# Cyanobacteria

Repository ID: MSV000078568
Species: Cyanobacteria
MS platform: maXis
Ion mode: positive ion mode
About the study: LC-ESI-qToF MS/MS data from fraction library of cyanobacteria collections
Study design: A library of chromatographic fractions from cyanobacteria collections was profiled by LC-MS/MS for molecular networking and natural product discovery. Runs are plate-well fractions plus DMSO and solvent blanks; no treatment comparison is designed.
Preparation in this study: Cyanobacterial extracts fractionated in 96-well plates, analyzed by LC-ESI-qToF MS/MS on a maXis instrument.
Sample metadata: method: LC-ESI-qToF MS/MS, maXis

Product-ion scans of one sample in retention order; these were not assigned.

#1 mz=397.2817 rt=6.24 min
BIG PEAKS (over 50%) at m/z 295.188, 317.208, 394.328, 395.331.
MID-SIZE PEAKS (15 to 50%) at m/z 283.184, 296.190, 318.210.
SMALL PEAKS (up to 15%) at m/z 105.074, 113.018, 163.163, 211.100, 219.149, 235.128, 301.172, 321.239, 329.098, 379.154, 383.403.

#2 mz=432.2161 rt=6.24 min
BIG PEAKS (over 50%) at m/z 137.059, 150.022, 151.070, 161.133, 173.126, 193.095, 195.072, 213.167, 295.130, 296.173, 317.200, 343.102, 346.851, 365.103, 365.179, 398.273, 399.284, 412.259.

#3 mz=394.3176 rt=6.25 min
BIG PEAKS (over 50%) at m/z 317.208.
MID-SIZE PEAKS (15 to 50%) at m/z 280.215, 295.186, 318.211, 379.288, 392.316.
SMALL PEAKS (up to 15%) at m/z 101.003, 166.981, 179.066, 179.098, 263.131, 277.077, 316.165, 336.166, 342.874, 353.199, 370.200, 377.274.

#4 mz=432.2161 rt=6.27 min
BIG PEAKS (over 50%) at m/z 59.912, 119.083, 128.060, 144.049, 151.136, 200.065, 226.948, 251.190, 277.879, 278.101, 301.174, 333.183, 364.144, 364.783, 398.267, 399.249, 399.320, 404.156.

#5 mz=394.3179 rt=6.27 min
BIG PEAKS (over 50%) at m/z 317.207, 392.313.
MID-SIZE PEAKS (15 to 50%) at m/z 223.123, 229.063, 231.207, 240.870, 255.145, 261.042, 270.879, 280.203, 289.152, 295.187, 310.162, 331.119, 362.017, 365.175, 379.292, 391.291.

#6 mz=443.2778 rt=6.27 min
BIG PEAKS (over 50%) at m/z 411.261.
MID-SIZE PEAKS (15 to 50%) at m/z 160.075, 205.099, 412.264.
SMALL PEAKS (up to 15%) at m/z 130.068, 132.069, 147.128, 158.060, 206.106, 301.154, 377.238, 383.266, 387.783, 401.159, 404.200, 413.264, 422.292, 441.293.

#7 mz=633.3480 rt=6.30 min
BIG PEAKS (over 50%) at m/z 202.109, 243.074, 267.140, 313.187, 394.328, 395.339, 435.163, 435.223, 503.101, 544.320, 551.363, 584.948.
MID-SIZE PEAKS (15 to 50%) at m/z 334.175, 345.209, 389.214, 543.326, 546.304, 553.355.

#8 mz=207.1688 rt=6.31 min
BIG PEAKS (over 50%) at m/z 189.164.
MID-SIZE PEAKS (15 to 50%) at m/z 105.070, 121.100, 123.115, 133.100, 137.094, 149.132, 151.107, 185.099, 190.169, 194.105.
SMALL PEAKS (up to 15%) at m/z 95.086, 109.099, 123.085, 147.135, 163.143, 170.063, 183.029.

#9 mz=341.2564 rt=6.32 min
BIG PEAKS (over 50%) at m/z 313.167.
MID-SIZE PEAKS (15 to 50%) at m/z 96.999, 128.063, 160.129, 163.073, 170.076, 185.017, 261.232, 281.145, 282.146, 295.159, 296.161, 297.161, 299.157, 305.170, 319.102, 339.158, 339.190.

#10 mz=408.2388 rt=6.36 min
BIG PEAKS (over 50%) at m/z 378.219.
MID-SIZE PEAKS (15 to 50%) at m/z 109.100, 140.142, 153.055, 155.029, 222.140, 223.105, 250.185, 263.137, 281.143, 309.105, 325.652, 332.831, 339.195, 353.079, 357.141, 369.199, 373.240.

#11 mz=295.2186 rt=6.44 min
BIG PEAKS (over 50%) at m/z 277.215.
MID-SIZE PEAKS (15 to 50%) at m/z 179.144, 249.220.
SMALL PEAKS (up to 15%) at m/z 99.080, 107.087, 109.099, 149.134, 151.112, 157.106, 161.132, 165.132, 185.150, 214.127, 229.022, 259.205, 278.224, 279.228, 293.211.

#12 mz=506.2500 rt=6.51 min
BIG PEAKS (over 50%) at m/z 163.107, 300.140, 316.112, 328.896, 409.025, 415.182, 441.393, 455.729, 504.331.
MID-SIZE PEAKS (15 to 50%) at m/z 140.071, 149.102, 175.152, 347.118, 371.164, 407.175, 457.318, 468.332, 504.232.

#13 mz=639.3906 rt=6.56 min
BIG PEAKS (over 50%) at m/z 226.942, 243.118, 267.152, 269.111, 275.079, 276.223, 302.132, 309.150, 317.135, 365.122, 371.167, 374.203, 397.212, 406.910, 424.841, 527.110, 534.221, 543.745.

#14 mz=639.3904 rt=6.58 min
BIG PEAKS (over 50%) at m/z 158.967, 231.114, 287.147, 294.255, 341.140, 363.194, 364.237, 364.287, 390.262, 391.202, 469.139, 524.223, 547.232, 553.301, 585.996.
MID-SIZE PEAKS (15 to 50%) at m/z 144.023, 341.276, 371.157.

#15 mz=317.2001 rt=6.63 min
BIG PEAKS (over 50%) at m/z 201.145, 207.114, 212.923, 216.191, 260.887, 267.038, 271.083, 279.230, 287.179, 288.083, 315.225.
MID-SIZE PEAKS (15 to 50%) at m/z 204.883.

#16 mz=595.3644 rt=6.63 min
BIG PEAKS (over 50%) at m/z 151.082, 167.106, 215.124, 244.121, 260.232, 281.206, 301.145, 311.710, 317.202, 349.208, 364.282, 440.414, 476.294, 510.289, 513.084, 523.278, 551.120, 580.682.

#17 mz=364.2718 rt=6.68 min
BIG PEAKS (over 50%) at m/z 193.143, 262.179.
MID-SIZE PEAKS (15 to 50%) at m/z 164.103, 194.148, 208.133, 222.145, 226.950, 234.143, 346.269, 347.282.
SMALL PEAKS (up to 15%) at m/z 158.968, 218.161, 221.176, 223.153, 225.153, 231.066, 243.050, 362.246.

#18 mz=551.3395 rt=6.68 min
BIG PEAKS (over 50%) at m/z 103.052, 127.036, 171.069, 195.142, 199.088, 205.120, 226.951, 243.146, 287.147, 341.302, 353.274, 411.710, 465.250, 482.353, 503.295, 535.297, 549.259, 549.328.

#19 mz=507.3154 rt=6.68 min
BIG PEAKS (over 50%) at m/z 109.098, 153.061, 185.085, 251.106, 285.136, 374.854, 376.293, 395.247, 407.219, 415.779, 421.219, 423.231, 430.183, 477.861, 490.112, 504.180, 504.248, 505.342.

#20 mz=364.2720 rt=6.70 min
BIG PEAKS (over 50%) at m/z 193.143, 346.271.
MID-SIZE PEAKS (15 to 50%) at m/z 122.058, 150.088, 164.105, 192.133, 194.149, 208.130, 210.139, 222.147, 262.175, 347.270, 362.253.
SMALL PEAKS (up to 15%) at m/z 108.044, 206.162, 209.130, 299.939, 320.898.

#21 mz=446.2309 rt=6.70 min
BIG PEAKS (over 50%) at m/z 133.061, 151.148, 169.042, 175.075, 194.020, 201.835, 279.191, 296.869, 307.917, 309.151, 320.255, 345.932, 388.899, 390.462, 419.166, 427.257, 444.257, 444.686.

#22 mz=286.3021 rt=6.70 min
BIG PEAKS (over 50%) at m/z 122.054, 135.110, 145.124, 177.101, 200.967, 204.880, 249.934, 284.155, 284.320.
MID-SIZE PEAKS (15 to 50%) at m/z 244.935, 269.307.

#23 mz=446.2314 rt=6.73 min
BIG PEAKS (over 50%) at m/z 446.245.
SMALL PEAKS (up to 15%) at m/z 446.185.

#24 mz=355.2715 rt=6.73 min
BIG PEAKS (over 50%) at m/z 353.265.
MID-SIZE PEAKS (15 to 50%) at m/z 165.129, 213.095, 227.125, 236.131, 241.223, 242.129, 252.103, 257.118, 263.137, 279.192, 280.907, 281.027, 291.190, 299.223, 313.890, 331.298, 349.250.

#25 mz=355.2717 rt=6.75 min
BIG PEAKS (over 50%) at m/z 353.263.
MID-SIZE PEAKS (15 to 50%) at m/z 178.032, 190.117, 197.015, 211.185, 220.934, 243.025, 267.130, 276.210, 279.193, 288.926, 291.945, 313.153, 315.072, 332.311, 344.183, 351.351, 353.198.

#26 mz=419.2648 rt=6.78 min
BIG PEAKS (over 50%) at m/z 128.112, 169.034, 171.066, 173.048, 194.123, 201.044, 207.154, 207.177, 287.203, 293.130, 298.253, 320.226, 335.870, 339.165, 349.919, 353.892, 414.076, 417.296.

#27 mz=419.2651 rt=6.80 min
BIG PEAKS (over 50%) at m/z 137.016, 159.115, 168.049, 213.042, 214.926, 221.986, 232.972, 235.098, 264.145, 280.116, 293.126, 308.902, 344.028, 355.275, 364.153, 384.198, 385.143, 413.185.

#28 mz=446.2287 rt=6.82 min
BIG PEAKS (over 50%) at m/z 444.226.
SMALL PEAKS (up to 15%) at m/z 138.093, 191.101, 196.147, 207.180, 243.932, 268.948, 289.922, 290.166, 319.162, 326.127, 382.741, 386.309, 391.293, 397.003, 401.883, 419.183, 443.336.

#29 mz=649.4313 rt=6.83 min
BIG PEAKS (over 50%) at m/z 146.066, 189.142, 261.142, 294.942, 312.935, 341.210, 375.244, 376.251, 398.829, 410.230, 430.733, 439.977, 538.819, 565.342, 565.802, 578.992, 583.723, 619.969.

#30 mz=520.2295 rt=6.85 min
BIG PEAKS (over 50%) at m/z 148.135, 226.955, 422.904, 432.217, 449.008, 454.893, 458.837, 483.342, 517.369, 518.331, 518.379.
MID-SIZE PEAKS (15 to 50%) at m/z 176.078, 266.181, 380.099, 424.264, 436.178, 494.826, 518.252.
